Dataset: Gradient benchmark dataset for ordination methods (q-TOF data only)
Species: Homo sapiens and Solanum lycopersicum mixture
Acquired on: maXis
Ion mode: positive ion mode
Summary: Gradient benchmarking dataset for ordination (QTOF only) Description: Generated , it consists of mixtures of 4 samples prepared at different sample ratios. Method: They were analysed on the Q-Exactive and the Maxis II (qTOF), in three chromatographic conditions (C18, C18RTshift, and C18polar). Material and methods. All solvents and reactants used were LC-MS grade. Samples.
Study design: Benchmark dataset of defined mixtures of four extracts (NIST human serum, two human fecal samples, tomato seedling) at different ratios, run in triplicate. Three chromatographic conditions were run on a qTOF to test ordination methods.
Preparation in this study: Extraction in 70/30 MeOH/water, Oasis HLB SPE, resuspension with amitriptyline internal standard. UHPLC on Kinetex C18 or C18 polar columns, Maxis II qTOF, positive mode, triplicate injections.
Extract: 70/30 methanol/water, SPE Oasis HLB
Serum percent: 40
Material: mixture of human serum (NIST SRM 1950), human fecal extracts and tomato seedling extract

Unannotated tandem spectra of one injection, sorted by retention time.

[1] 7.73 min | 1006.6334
104.107 <359>
184.074 <354>
185.076 <33>
339.293 <23>
482.362 <44>
483.361 <33>
485.262 <204>
486.267 <62>
504.339 <89>
522.267 <28>
522.356 <1000>
523.356 <265>
524.370 <24>
544.334 <474>
545.340 <120>
546.346 <32>

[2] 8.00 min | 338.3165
109.104 <35>
131.988 <22>
163.112 <32>
192.914 <28>
254.286 <57>
268.298 <1000>
269.305 <127>
270.301 <40>
310.329 <28>
338.316 <387>

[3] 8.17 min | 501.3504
103.056 <26>
107.082 <30>
119.087 <26>
147.119 <32>
163.074 <28>
165.094 <27>
180.063 <37>
181.087 <44>
189.162 <27>
199.143 <25>
223.098 <29>
335.164 <40>
337.272 <30>
481.333 <38>
499.337 <76>
499.375 <155>
501.354 <1000>

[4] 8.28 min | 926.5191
159.116 <80>
160.040 <105>
171.112 <192>
183.151 <82>
184.149 <99>
203.143 <150>
211.141 <87>
228.133 <79>
242.150 <70>
274.093 <80>
313.189 <139>
341.214 <74>
344.141 <69>
359.221 <142>
371.139 <621>
372.142 <86>
385.232 <82>
456.224 <312>
467.205 <89>
481.285 <83>
484.175 <93>
484.223 <1000>
485.230 <146>
513.316 <113>
552.294 <71>
571.310 <73>
597.306 <422>
598.307 <220>
649.279 <71>
665.396 <73>
668.348 <262>
669.344 <207>
739.372 <74>
855.525 <113>
896.535 <102>
911.555 <74>

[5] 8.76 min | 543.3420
77.106 <24>
86.097 <29>
104.106 <551>
105.073 <28>
146.983 <240>
181.034 <30>
184.070 <84>
198.961 <26>
211.132 <51>
213.072 <26>
216.977 <85>
240.112 <29>
254.990 <25>
283.262 <45>
308.947 <33>
334.955 <57>
341.304 <403>
342.305 <41>
353.199 <36>
439.174 <25>
443.247 <40>
477.230 <51>
487.215 <50>
487.279 <1000>
488.285 <78>
503.231 <30>
506.287 <79>
506.358 <80>
507.363 <26>
508.362 <33>
528.373 <26>
541.345 <25>

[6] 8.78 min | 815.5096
104.108 <27>
184.072 <22>
317.767 <10>
337.277 <10>
349.210 <11>
350.179 <9>
381.295 <13>
385.187 <14>
485.269 <17>
490.330 <50>
491.331 <12>
524.365 <23>
525.369 <10>
547.352 <10>
622.043 <18>
815.513 <1000>

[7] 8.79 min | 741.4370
95.085 <9>
137.058 <9>
158.997 <10>
184.072 <11>
187.110 <10>
257.065 <8>
346.018 <10>
349.196 <9>
367.207 <17>
375.243 <10>
413.186 <9>
413.217 <24>
413.282 <13>
414.229 <13>
414.304 <14>
430.185 <8>
430.293 <11>
622.047 <9>
634.021 <9>
655.323 <8>
683.432 <30>
684.412 <9>
738.462 <8>
741.439 <1000>

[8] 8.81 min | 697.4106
123.036 <6>
184.076 <6>
223.092 <10>
276.083 <7>
293.051 <5>
329.158 <8>
337.209 <6>
339.222 <5>
367.170 <5>
367.202 <5>
369.145 <6>
391.246 <10>
392.255 <6>
413.199 <5>
611.302 <12>
639.345 <5>
639.405 <36>
640.407 <8>
641.418 <8>
695.406 <5>
697.414 <1000>

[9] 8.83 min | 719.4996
103.040 <52>
107.086 <41>
149.097 <22>
165.092 <21>
239.094 <36>
247.208 <55>
273.220 <28>
291.231 <62>
313.283 <25>
331.220 <23>
341.289 <21>
351.251 <329>
352.253 <79>
353.207 <24>
353.263 <27>
353.282 <30>
384.180 <22>
389.221 <44>
391.179 <29>
391.244 <1000>
392.247 <153>
393.259 <36>
439.155 <38>
519.305 <25>
717.378 <105>

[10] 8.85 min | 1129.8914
149.132 <28>
163.148 <27>
169.122 <25>
177.163 <23>
195.138 <35>
209.153 <27>
223.170 <26>
245.226 <27>
249.185 <30>
263.199 <28>
323.273 <42>
341.283 <140>
342.286 <35>
359.294 <1000>
360.298 <246>
361.300 <29>

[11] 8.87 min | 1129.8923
149.132 <30>
163.147 <26>
169.122 <22>
177.163 <26>
191.179 <22>
195.137 <41>
209.154 <33>
223.168 <27>
237.185 <20>
245.226 <28>
249.185 <32>
263.200 <28>
323.272 <54>
341.283 <143>
342.286 <38>
359.293 <1000>
360.297 <244>
361.301 <29>

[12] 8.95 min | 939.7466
339.220 <236>
340.223 <42>
357.231 <519>
358.233 <103>
375.241 <88>
639.486 <1000>
640.489 <382>
641.491 <83>

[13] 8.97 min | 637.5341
321.209 <82>
323.255 <435>
324.259 <89>
337.271 <1000>
338.274 <197>
339.220 <325>
340.222 <51>
357.230 <395>
358.234 <56>
375.244 <63>

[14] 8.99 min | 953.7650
299.114 <21>
321.211 <33>
334.176 <28>
336.175 <285>
337.182 <40>
339.183 <72>
339.220 <377>
340.222 <57>
354.182 <59>
357.183 <34>
357.229 <965>
358.185 <20>
358.234 <119>
359.231 <23>
375.241 <179>
376.243 <43>
380.243 <42>
381.255 <22>
487.341 <39>
487.376 <42>
541.313 <41>
542.324 <24>
618.425 <89>
619.432 <42>
639.337 <21>
639.406 <58>
639.486 <1000>
640.488 <342>
641.497 <107>
651.491 <22>
653.500 <834>
654.453 <147>
654.502 <312>
655.499 <80>
657.454 <29>
657.476 <34>

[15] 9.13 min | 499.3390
100.037 <19>
104.103 <23>
123.043 <25>
124.041 <20>
131.083 <25>
151.109 <16>
160.073 <34>
171.111 <27>
179.102 <16>
184.074 <44>
186.066 <19>
187.076 <19>
189.123 <18>
203.177 <40>
217.115 <18>
235.129 <18>
245.149 <16>
279.106 <16>
315.196 <25>
317.217 <20>
317.245 <37>
333.205 <21>
335.256 <276>
336.260 <103>
413.209 <16>
415.257 <23>
433.260 <29>
434.254 <17>
451.270 <55>
456.302 <19>
480.330 <33>
481.326 <273>
482.328 <90>
497.320 <40>
497.363 <18>
499.338 <1000>

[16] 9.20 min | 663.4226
181.090 <33>
199.155 <34>
209.073 <40>
235.127 <38>
239.071 <35>
267.182 <47>
305.252 <34>
327.184 <40>
333.214 <65>
347.194 <33>
357.278 <38>
359.261 <37>
459.320 <35>
622.029 <100>
663.429 <1000>

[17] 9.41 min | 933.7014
337.204 <108>
338.206 <20>
355.215 <341>
356.218 <63>
373.226 <68>
635.455 <1000>
636.458 <380>
637.461 <77>

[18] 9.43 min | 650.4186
189.006 <38>
215.056 <150>
254.061 <37>
271.082 <106>
273.079 <132>
284.093 <40>
285.079 <79>
287.093 <46>
289.091 <72>
295.099 <95>
296.142 <42>
299.113 <61>
309.115 <49>
313.111 <39>
321.238 <104>
332.144 <80>
333.143 <38>
334.158 <163>
348.145 <45>
350.153 <326>
351.157 <76>
352.171 <135>
353.178 <290>
354.178 <65>
355.178 <108>
355.210 <41>
366.152 <46>
369.189 <71>
370.189 <197>
371.188 <1000>
372.191 <238>
373.187 <381>
384.156 <82>
494.266 <48>
565.316 <60>
650.416 <70>

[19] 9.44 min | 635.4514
184.072 <61>
321.240 <284>
322.244 <48>
337.205 <323>
337.268 <23>
338.209 <80>
339.205 <20>
355.214 <1000>
356.219 <153>
373.225 <191>
374.230 <36>
378.231 <51>
635.454 <120>

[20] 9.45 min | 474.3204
132.045 <54>
134.060 <84>
153.040 <79>
160.039 <226>
161.042 <24>
178.049 <631>
179.053 <70>
196.060 <1000>
197.063 <111>
355.217 <37>

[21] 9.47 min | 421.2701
98.965 <60>
98.984 <328>
121.065 <45>
138.062 <65>
146.961 <43>
147.970 <42>
155.010 <1000>
156.009 <45>
183.040 <511>
184.047 <42>
295.142 <57>
337.202 <129>
355.215 <379>
359.217 <44>
373.228 <190>
419.274 <53>

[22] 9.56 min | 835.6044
301.079 <20>
313.236 <24>
321.280 <21>
373.233 <151>
374.235 <20>
484.357 <151>
485.359 <1000>
486.362 <312>
487.368 <52>

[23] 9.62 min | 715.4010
109.099 <28>
121.101 <55>
133.064 <27>
134.027 <32>
157.136 <24>
193.081 <36>
247.127 <34>
253.138 <25>
306.283 <55>
307.230 <53>
327.156 <27>
361.258 <35>
361.882 <24>
377.273 <70>
378.284 <26>
405.694 <29>
465.203 <98>
485.367 <43>
491.213 <24>
491.261 <242>
492.254 <61>
518.174 <31>
715.403 <1000>

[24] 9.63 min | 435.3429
97.100 <49>
109.064 <119>
109.100 <47>
121.100 <51>
136.040 <50>
137.058 <1000>
138.064 <69>
139.064 <50>
149.054 <72>
150.062 <46>
154.083 <60>
161.057 <53>
163.077 <353>
164.081 <65>
173.090 <39>
175.076 <108>
175.108 <38>
177.090 <615>
178.090 <96>
183.172 <44>
189.069 <39>
189.091 <48>
189.163 <46>
191.106 <493>
192.107 <53>
195.066 <71>
203.110 <65>
217.126 <84>
231.140 <49>
239.037 <74>
253.198 <48>
300.240 <51>
311.188 <40>
321.236 <47>
362.187 <50>
417.331 <70>

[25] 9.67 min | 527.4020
93.067 <21>
98.974 <152>
109.100 <36>
116.987 <70>
149.132 <27>
179.178 <22>
184.074 <37>
189.121 <1000>
190.123 <37>
191.121 <20>
195.069 <28>
198.094 <23>
198.127 <458>
199.132 <26>
317.206 <21>
321.280 <55>
335.228 <55>
358.262 <334>
358.766 <79>
359.224 <33>
359.264 <32>
377.234 <382>
378.239 <81>
379.235 <22>

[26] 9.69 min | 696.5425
189.121 <216>
198.127 <158>
358.263 <495>
358.764 <288>
359.266 <61>
361.270 <1000>
362.274 <87>
377.237 <90>
378.241 <21>

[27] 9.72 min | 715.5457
361.271 <615>
362.272 <127>
377.265 <1000>
378.268 <239>

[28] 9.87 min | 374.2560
91.054 <62>
95.084 <123>
98.974 <43>
100.996 <28>
110.047 <21>
112.986 <20>
119.086 <43>
123.113 <27>
130.972 <21>
131.002 <238>
133.101 <25>
145.098 <28>
149.013 <184>
149.133 <31>
150.018 <38>
153.005 <24>
153.131 <22>
161.135 <59>
167.024 <40>
175.154 <22>
197.122 <80>
223.048 <63>
241.077 <20>
263.235 <66>
319.155 <25>
319.195 <554>
320.196 <99>
337.204 <1000>
337.282 <42>
338.207 <200>
339.208 <36>
360.226 <25>

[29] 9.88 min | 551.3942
95.085 <44>
96.085 <29>
107.087 <65>
109.101 <47>
123.117 <40>
125.097 <28>
131.001 <245>
133.099 <31>
137.133 <42>
147.121 <32>
149.013 <147>
149.130 <34>
161.140 <37>
165.090 <26>
167.022 <118>
197.117 <206>
206.124 <51>
223.051 <47>
243.144 <31>
245.222 <47>
263.236 <164>
279.227 <30>
319.194 <485>
320.200 <81>
321.193 <35>
337.205 <1000>
337.277 <85>
338.208 <185>
339.206 <60>
355.216 <49>
360.220 <42>
369.335 <49>
374.257 <131>
374.761 <79>
393.232 <45>
394.234 <31>

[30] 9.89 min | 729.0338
131.001 <37>
149.014 <35>
197.119 <108>
243.139 <37>
245.227 <20>
263.235 <43>
319.193 <59>
335.166 <21>
337.204 <138>
337.273 <61>
338.210 <52>
374.258 <267>
374.759 <122>
375.264 <49>
377.266 <1000>
378.270 <132>
393.233 <41>

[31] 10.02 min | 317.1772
95.085 <55>
109.101 <42>
110.971 <58>
119.088 <59>
123.007 <52>
128.985 <52>
167.038 <33>
169.052 <32>
179.073 <35>
187.078 <35>
209.083 <51>
245.110 <36>
297.137 <46>
317.179 <1000>

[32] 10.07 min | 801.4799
95.081 <37>
184.076 <42>
191.107 <32>
224.135 <38>
233.154 <36>
243.087 <35>
295.129 <35>
317.172 <41>
333.200 <73>
356.158 <33>
426.270 <56>
439.185 <53>
449.264 <85>
459.246 <33>
461.255 <44>
469.180 <36>
471.343 <39>
479.264 <36>
491.263 <214>
492.266 <85>
551.288 <92>
801.477 <1000>

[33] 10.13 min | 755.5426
165.091 <22>
177.037 <22>
181.084 <25>
184.074 <46>
329.168 <23>
335.188 <21>
375.184 <24>
375.251 <1000>
376.252 <247>
377.259 <21>
379.166 <20>
403.282 <448>
404.285 <156>
405.290 <45>
592.448 <39>
593.460 <26>

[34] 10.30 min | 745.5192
125.021 <40>
149.128 <25>
277.140 <22>
375.251 <1000>
376.253 <231>
377.259 <50>
393.211 <30>
393.258 <235>
394.264 <36>
395.266 <38>
403.284 <44>

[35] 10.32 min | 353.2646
93.070 <40>
95.048 <557>
96.051 <49>
98.103 <40>
105.063 <76>
107.048 <151>
107.085 <70>
108.051 <40>
109.063 <59>
109.104 <67>
113.060 <1000>
114.042 <39>
114.067 <60>
115.063 <39>
119.052 <41>
119.089 <39>
134.103 <38>
142.997 <45>
174.991 <41>
175.107 <59>
226.914 <41>
275.237 <254>
276.239 <58>
293.204 <53>
293.247 <195>
294.251 <45>

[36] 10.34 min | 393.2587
81.032 <54>
91.050 <54>
98.973 <72>
159.013 <59>
165.969 <56>
187.022 <53>
191.000 <80>
207.055 <50>
269.090 <54>
311.191 <79>
333.241 <135>
391.247 <61>
393.257 <1000>

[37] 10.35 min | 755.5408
125.021 <31>
375.250 <1000>
376.253 <215>
377.254 <23>
401.266 <185>
402.269 <60>
403.281 <540>
404.285 <140>
405.287 <30>

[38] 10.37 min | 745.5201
125.019 <41>
333.240 <25>
365.303 <137>
375.251 <1000>
376.252 <176>
377.259 <35>
379.271 <21>
393.260 <931>
394.262 <141>
395.266 <28>
401.268 <96>
402.276 <22>
403.283 <136>
404.284 <27>
405.299 <317>
406.300 <39>

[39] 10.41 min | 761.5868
184.072 <51>
335.262 <33>
376.249 <48>
379.281 <1000>
380.283 <238>
381.288 <68>
393.262 <35>
401.268 <55>
402.267 <43>
403.278 <100>
404.280 <30>
405.297 <619>
406.300 <149>

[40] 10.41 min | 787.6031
107.088 <20>
184.074 <370>
401.263 <76>
402.266 <85>
403.279 <121>
404.277 <37>
405.201 <30>
405.298 <1000>
406.300 <227>
407.305 <28>
408.252 <26>
408.341 <39>
433.299 <34>
495.314 <22>
